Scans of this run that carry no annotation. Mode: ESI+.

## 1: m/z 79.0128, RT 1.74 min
61.0108	35.2
62.0187	8.8
63.9979	100.0

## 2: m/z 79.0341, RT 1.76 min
61.0108	34.6
62.0187	8.6
63.9979	100.0

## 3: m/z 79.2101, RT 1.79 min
61.0109	33.0
62.0187	8.2
63.9979	100.0

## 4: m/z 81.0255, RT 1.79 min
63.0066	36.3
64.0145	8.4
65.9937	100.0

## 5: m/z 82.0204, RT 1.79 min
64.0100	21.2
65.0178	4.2
65.9937	31.7
66.9971	24.4
82.0205	100.0

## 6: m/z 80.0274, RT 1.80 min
62.0104	8.3
62.0142	21.6
63.0181	2.0
63.0220	4.9
63.9979	34.4
64.9975	23.2
65.0012	28.4
80.0246	100.0

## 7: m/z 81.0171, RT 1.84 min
63.0066	21.6
64.0145	5.3
65.9937	61.0
81.0171	100.0

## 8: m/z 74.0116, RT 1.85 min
56.0497	100.0

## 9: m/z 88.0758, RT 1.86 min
60.0447	13.1
60.0748	100.0
70.0653	22.4
88.0748	73.1

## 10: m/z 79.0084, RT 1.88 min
61.0108	34.0
62.0187	8.3
63.9979	100.0

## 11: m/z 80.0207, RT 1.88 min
62.0103	8.1
62.0141	22.2
63.0181	1.8
63.0220	5.1
63.9979	35.7
64.9974	23.8
65.0011	30.6
80.0217	37.2
80.0245	100.0

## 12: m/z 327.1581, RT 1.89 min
98.9844	34.9
157.0635	64.8
174.9927	4.1
175.0740	100.0
255.0857	6.5
261.1168	7.0
262.0510	5.6
262.1236	8.8
279.1284	7.6
279.9591	7.1
280.1343	11.1
280.9644	13.1
281.1166	11.5
299.0760	4.8
307.1228	11.0
308.1290	26.2
309.1349	13.9
325.1334	4.6

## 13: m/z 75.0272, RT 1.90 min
57.0531	100.0
75.0271	5.1

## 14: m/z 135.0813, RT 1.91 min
87.0634	17.7
88.0696	70.1
89.0758	100.0
135.0813	50.4

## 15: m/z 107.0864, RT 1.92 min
59.0685	6.4
60.0748	31.1
61.0811	16.7
87.0633	23.4
88.0696	100.0
89.0536	4.1
89.0758	48.2
107.0864	8.2

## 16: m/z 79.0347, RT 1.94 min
61.0108	33.3
62.0186	8.5
63.9979	100.0

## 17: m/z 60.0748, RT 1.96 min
60.0031	0.7
60.0447	20.7
60.0749	100.0
60.0809	37.7

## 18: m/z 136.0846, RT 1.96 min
87.0633	7.1
88.0668	17.2
88.0696	23.6
89.0731	67.7
89.0755	17.7
90.0600	21.5
90.0792	100.0
136.0847	68.9

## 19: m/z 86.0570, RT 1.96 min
58.0623	37.3
69.0337	2.1
86.0572	100.0
86.0598	29.6

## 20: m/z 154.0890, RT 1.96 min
87.0634	5.3
88.0668	16.0
88.0697	24.3
89.0730	73.9
89.0759	15.0
90.0793	51.0
107.0866	21.3
108.0898	73.7
136.0848	100.0

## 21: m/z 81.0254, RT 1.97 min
63.0066	36.2
64.0144	8.6
65.9937	100.0

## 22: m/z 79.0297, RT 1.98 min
61.0108	34.6
62.0187	8.3
63.9979	100.0

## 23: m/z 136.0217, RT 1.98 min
74.0601	6.3
87.0634	6.2
88.0667	16.8
88.0696	23.3
89.0730	72.0
89.0758	24.3
90.0600	20.0
90.0793	100.0
136.0218	86.7

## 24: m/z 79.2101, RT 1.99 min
61.0109	33.4
62.0187	8.4
63.9979	100.0

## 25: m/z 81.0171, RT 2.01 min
63.0066	21.1
64.0144	5.2
65.9937	58.2
81.0171	100.0

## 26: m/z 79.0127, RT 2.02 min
61.0108	34.2
62.0186	8.4
63.9979	100.0

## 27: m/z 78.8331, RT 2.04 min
61.0108	34.2
62.0186	8.5
63.9978	100.0

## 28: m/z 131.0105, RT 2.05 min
68.9428	30.0
85.0507	32.1
91.0543	100.0
98.9842	30.7
103.0545	39.6
116.0622	35.1

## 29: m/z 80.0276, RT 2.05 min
62.0103	8.2
62.0142	22.1
63.0181	2.0
63.0220	4.9
63.9979	35.2
64.9974	23.7
65.0012	29.4
80.0246	100.0

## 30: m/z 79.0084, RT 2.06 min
61.0108	33.9
62.0187	8.3
63.9979	100.0

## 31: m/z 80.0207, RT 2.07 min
62.0103	8.2
62.0141	21.5
63.0181	1.9
63.0220	5.3
63.9979	36.3
64.9974	23.2
65.0011	29.5
80.0216	38.2
80.0246	100.0

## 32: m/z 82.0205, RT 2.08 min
64.0100	20.4
64.9860	1.4
65.0178	4.3
65.9937	31.5
66.9971	25.8
80.0577	1.8
82.0205	100.0

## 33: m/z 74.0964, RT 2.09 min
56.0498	100.0
74.0965	15.0

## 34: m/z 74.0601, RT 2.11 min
56.0498	100.0
74.0602	15.9

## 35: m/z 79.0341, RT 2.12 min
61.0108	34.6
62.0187	8.4
63.9979	100.0

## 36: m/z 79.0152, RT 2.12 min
61.0108	34.5
62.0187	8.4
63.9979	100.0

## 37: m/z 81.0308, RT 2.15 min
63.0066	36.2
64.0144	8.2
65.9937	100.0

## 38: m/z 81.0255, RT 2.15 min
63.0066	35.7
64.0144	8.4
65.9937	100.0

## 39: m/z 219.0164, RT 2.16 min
130.9821	8.5
144.9977	27.8
159.0134	100.0
173.0292	4.0
219.0167	11.5

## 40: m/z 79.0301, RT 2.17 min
61.0108	34.1
62.0187	8.1
63.9979	100.0

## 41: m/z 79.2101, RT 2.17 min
61.0108	33.9
62.0187	8.2
63.9979	100.0

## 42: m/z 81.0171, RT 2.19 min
63.0066	21.5
64.0145	5.0
65.9937	59.9
81.0171	100.0

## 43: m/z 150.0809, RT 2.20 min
61.0588	2.2
62.0349	6.2
62.0682	4.5
74.0318	2.5
75.0744	2.7
89.0537	18.9
90.0600	44.8
96.0684	7.0
98.0318	20.2
102.0630	2.1
103.0694	40.7
106.0581	6.2
117.0486	8.3
118.0548	4.4
122.0862	4.2
123.0919	2.1
131.0643	9.7
150.0813	100.0

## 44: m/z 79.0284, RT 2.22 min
61.0108	34.0
62.0187	8.8
63.9979	100.0

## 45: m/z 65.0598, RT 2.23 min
54.5769	100.0

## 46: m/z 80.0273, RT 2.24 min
62.0103	8.7
62.0142	22.0
63.0181	1.8
63.0220	5.2
63.9979	36.0
64.9974	23.6
65.0012	29.9
80.0247	100.0

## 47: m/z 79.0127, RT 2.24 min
61.0108	35.2
62.0186	8.2
63.9979	100.0

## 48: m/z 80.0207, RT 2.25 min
62.0103	8.2
62.0142	21.6
63.0181	1.9
63.0220	4.9
63.9979	35.4
64.9974	22.8
65.0012	29.1
80.0216	37.3
80.0247	100.0

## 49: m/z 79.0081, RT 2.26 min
61.0108	33.4
62.0187	8.3
63.9979	100.0

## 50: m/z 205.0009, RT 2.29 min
61.0109	15.2
116.9662	7.0
130.9821	38.1
144.9977	65.6
159.0132	4.9
176.9697	13.8
190.9854	100.0
205.0012	21.4

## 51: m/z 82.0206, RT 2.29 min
64.0100	20.3
65.0178	4.8
65.9937	31.9
66.9971	26.1
80.0577	1.6
82.0205	100.0

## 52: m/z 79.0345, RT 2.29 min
61.0108	33.7
62.0187	8.7
63.9979	100.0

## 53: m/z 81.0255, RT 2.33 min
63.0066	36.0
64.0145	8.5
65.9937	100.0

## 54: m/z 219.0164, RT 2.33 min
130.9821	8.5
144.9977	28.3
159.0134	100.0
219.0168	11.2

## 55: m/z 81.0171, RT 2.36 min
63.0066	21.3
64.0145	5.2
65.9937	59.5
81.0171	100.0

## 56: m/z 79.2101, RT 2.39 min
61.0108	34.9
62.0187	8.6
63.9979	100.0

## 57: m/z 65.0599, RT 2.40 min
57.4400	95.7
60.1360	100.0

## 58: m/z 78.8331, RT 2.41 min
61.0109	34.2
62.0187	7.8
63.9979	100.0

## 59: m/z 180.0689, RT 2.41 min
67.0545	100.0
71.9295	52.6
90.9478	44.0
120.0811	43.7
125.9612	36.7
126.0166	34.2
134.8262	33.7
134.9201	34.2
152.0709	47.2
162.0537	31.6
162.1029	74.8
165.8631	34.1
168.0343	91.3

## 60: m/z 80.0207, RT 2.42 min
62.0103	7.8
62.0142	21.8
63.0181	1.8
63.0220	4.6
63.9979	35.3
64.9974	22.7
65.0012	29.7
80.0214	36.7
80.0246	100.0

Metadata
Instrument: Q Exactive HF
Extract: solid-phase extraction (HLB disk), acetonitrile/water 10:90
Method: LC-HRMS Q Exactive HF, positive mode
Material: river surface water
Setting: river, Luxembourg monitoring
Project: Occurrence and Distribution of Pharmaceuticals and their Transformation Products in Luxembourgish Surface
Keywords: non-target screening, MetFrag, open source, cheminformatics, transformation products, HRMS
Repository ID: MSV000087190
